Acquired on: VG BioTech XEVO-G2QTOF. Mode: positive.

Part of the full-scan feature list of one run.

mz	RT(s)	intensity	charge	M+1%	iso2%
181.050	126	3.8e2	-	-	-
318.037	126	1.9e2	-	-	-
186.958	127	2.0e2	-	-	-
202.951	127	4.6e2	-	-	-
184.130	127	1.9e2	-	-	-
190.048	127	1.9e2	-	-	-
344.143	127	1.3e2	-	-	-
209.046	127	2.9e2	-	-	-
112.018	127	1.4e2	-	-	-
111.020	128	1.9e2	-	-	-
202.953	128	4.3e2	-	-	-
171.993	128	1.7e2	-	-	-
128.950	128	4.0e2	-	-	-
182.116	128	2.3e2	-	-	-
286.137	128	2.1e2	-	-	-
195.069	128	1.5e2	-	-	-
476.125	128	3.3e2	-	-	-
352.232	128	3.3e2	-	-	-
308.089	128	3.1e2	1	21	-
127.041	128	2.5e2	-	-	-
150.073	128	3.9e2	-	-	-
308.093	128	3.9e2	-	-	-
300.145	128	3.4e2	-	-	-
259.128	128	2.0e2	-	-	-
151.071	128	1.5e2	-	-	-
438.272	128	1.4e2	-	-	-
155.035	128	1.4e2	-	-	-
130.009	129	2.0e2	-	-	-
110.019	129	1.8e2	-	-	-
411.075	129	1.7e2	-	-	-
88.112	129	4.2e2	1	13	-
144.100	129	3.0e2	-	-	-
538.141	129	1.9e2	-	-	-
98.983	129	1.5e2	-	-	-
168.064	129	1.4e2	-	-	-
190.108	129	4.5e2	-	-	-
515.114	129	1.8e2	-	-	-
292.047	129	1.5e2	-	-	-
300.136	129	2.8e2	-	-	-
381.078	129	1.8e2	-	-	-
129.055	129	1.7e2	-	-	-
380.229	129	1.5e2	-	-	-
169.972	129	1.5e2	-	-	-
130.965	130	4.8e2	-	-	-
113.965	130	1.5e2	-	-	-
202.952	130	4.3e2	-	-	-
150.075	130	2.8e2	-	-	-
144.102	130	2.6e2	-	-	-
164.042	130	1.8e2	-	-	-
111.016	130	1.4e2	-	-	-
321.093	130	1.4e2	-	-	-
184.987	130	1.3e2	-	-	-
307.079	130	2.4e2	-	-	-
143.038	130	1.6e2	-	-	-
149.930	130	1.4e2	-	-	-
411.062	130	3.2e2	-	-	-
370.243	130	2.8e2	-	-	-
127.572	130	1.8e2	-	-	-
95.049	130	1.4e2	-	-	-
129.052	131	2.3e2	-	-	-
182.082	131	1.4e2	-	-	-
426.033	131	1.3e2	-	-	-
157.052	131	3.5e2	-	-	-
148.058	131	3.0e2	-	-	-
173.076	131	1.9e2	-	-	-
128.946	131	1.6e2	-	-	-
350.101	131	1.4e2	-	-	-
345.143	131	4.4e2	-	-	-
150.072	131	2.0e2	-	-	-
412.066	131	1.9e2	-	-	-
129.016	131	2.1e2	-	-	-
337.087	131	1.9e2	-	-	-
327.109	132	2.9e2	-	-	-
308.086	132	2.8e2	-	-	-
328.198	132	2.1e2	-	-	-
467.052	132	3.7e2	-	-	-
147.064	132	3.3e2	-	-	-
443.158	132	3.2e2	-	-	-
368.090	132	3.2e2	-	-	-
353.084	132	2.6e2	-	-	-
426.021	132	2.1e2	-	-	-
153.138	132	1.9e2	-	-	-
154.989	132	1.8e2	-	-	-
371.098	132	3.7e2	-	-	-
291.080	132	1.6e2	-	-	-
409.048	132	1.5e2	-	-	-
106.064	132	5.0e2	-	-	-
111.043	132	2.4e2	-	-	-
130.049	132	1.9e2	-	-	-
157.049	133	4.1e2	-	-	-
206.047	133	2.2e2	-	-	-
186.955	133	1.9e2	-	-	-
138.056	133	2.5e2	-	-	-
411.055	133	2.0e2	-	-	-
327.106	133	1.7e2	-	-	-
118.085	133	1.4e2	-	-	-
175.061	133	1.3e2	-	-	-
164.045	133	1.5e2	-	-	-
147.047	135	1.5e2	-	-	-
385.093	135	3.9e2	-	-	-
182.983	135	2.2e2	-	-	-
386.091	135	1.4e2	-	-	-
127.037	136	2.9e2	-	-	-
149.060	136	5.7e2	-	-	-
131.049	136	5.4e2	-	-	-
512.210	136	3.5e2	-	-	-
289.089	136	2.8e2	-	-	-
308.091	136	2.0e2	-	-	-
103.055	136	2.0e2	-	-	-
184.982	136	1.3e2	-	-	-
167.070	137	5.5e2	-	-	-
209.091	137	1.4e2	-	-	-
121.064	137	4.4e2	-	-	-
517.156	138	5.8e2	-	-	-
542.231	138	5.4e2	-	-	-
361.138	138	3.6e2	1	31	-
111.020	138	3.2e2	-	-	-
138.091	138	2.9e2	-	-	-
164.041	138	1.3e2	-	-	-
151.073	138	1.3e2	-	-	-
325.092	138	4.0e2	-	-	-
110.019	138	2.7e2	-	-	-
135.567	138	1.7e2	-	-	-
171.101	138	1.3e2	-	-	-
127.074	139	2.7e2	-	-	-
182.985	139	2.2e2	-	-	-
333.154	139	1.4e2	-	-	-
129.015	139	1.5e2	-	-	-
181.069	139	1.3e2	-	-	-
283.168	140	2.7e2	-	-	-
422.211	140	2.5e2	-	-	-
183.067	140	1.8e2	-	-	-
181.087	140	1.7e2	-	-	-
186.956	140	2.3e2	-	-	-
158.075	140	4.3e2	-	-	-
394.171	140	1.5e2	-	-	-
149.930	140	1.5e2	-	-	-
102.014	141	1.4e2	-	-	-
418.171	141	2.5e2	-	-	-
182.078	141	2.2e2	-	-	-
355.101	141	3.1e2	-	-	-
143.035	141	2.2e2	-	-	-
210.112	141	1.9e2	-	-	-
221.092	141	1.9e2	-	-	-
113.058	141	1.6e2	-	-	-
359.096	141	1.5e2	-	-	-
148.060	141	2.6e2	-	-	-
186.953	141	2.2e2	-	-	-
112.019	141	1.3e2	-	-	-
251.137	142	4.8e2	-	-	-
137.059	142	3.3e2	-	-	-
358.088	142	2.5e2	-	-	-
422.196	142	1.6e2	-	-	-
171.147	142	1.4e2	-	-	-
169.975	142	3.3e2	-	-	-
195.066	142	2.6e2	-	-	-
130.966	142	4.7e2	-	-	-
355.152	142	2.8e2	-	-	-
359.089	142	1.7e2	-	-	-
158.003	144	5.6e2	-	-	-
384.116	144	2.5e2	-	-	-
113.060	144	2.3e2	-	-	-
125.061	144	2.2e2	-	-	-
385.115	144	2.0e2	-	-	-
114.971	144	1.3e2	-	-	-
331.079	144	3.7e2	1	26	-
128.948	144	3.5e2	-	-	-
110.020	144	2.4e2	-	-	-
320.174	144	2.0e2	-	-	-
137.025	144	2.9e2	-	-	-
130.007	144	2.7e2	-	-	-
419.126	144	2.3e2	-	-	-
131.069	144	1.6e2	-	-	-
331.075	145	2.8e2	-	-	-
419.116	145	2.3e2	-	-	-
279.129	145	2.1e2	-	-	-
710.195	145	1.3e2	-	-	-
169.979	145	2.5e2	-	-	-
155.033	145	5.0e2	-	-	-
221.602	145	2.0e2	-	-	-
116.070	145	1.7e2	-	-	-
171.994	145	1.6e2	-	-	-
130.966	146	3.8e2	-	-	-
299.138	146	2.4e2	-	-	-
308.091	146	3.2e2	-	-	-
112.018	146	1.4e2	-	-	-
158.081	147	4.1e2	-	-	-
182.080	147	3.0e2	-	-	-
153.055	147	1.8e2	-	-	-
177.057	147	1.6e2	-	-	-
689.161	147	5.5e2	-	-	-
148.059	147	2.1e2	-	-	-
489.132	147	1.4e2	-	-	-
179.038	147	1.3e2	-	-	-
135.044	148	4.4e2	-	-	-
157.046	148	4.1e2	-	-	-
193.068	148	3.5e2	-	-	-
726.226	148	3.4e2	-	-	-
447.115	148	2.6e2	-	-	-
382.073	148	2.2e2	-	-	-
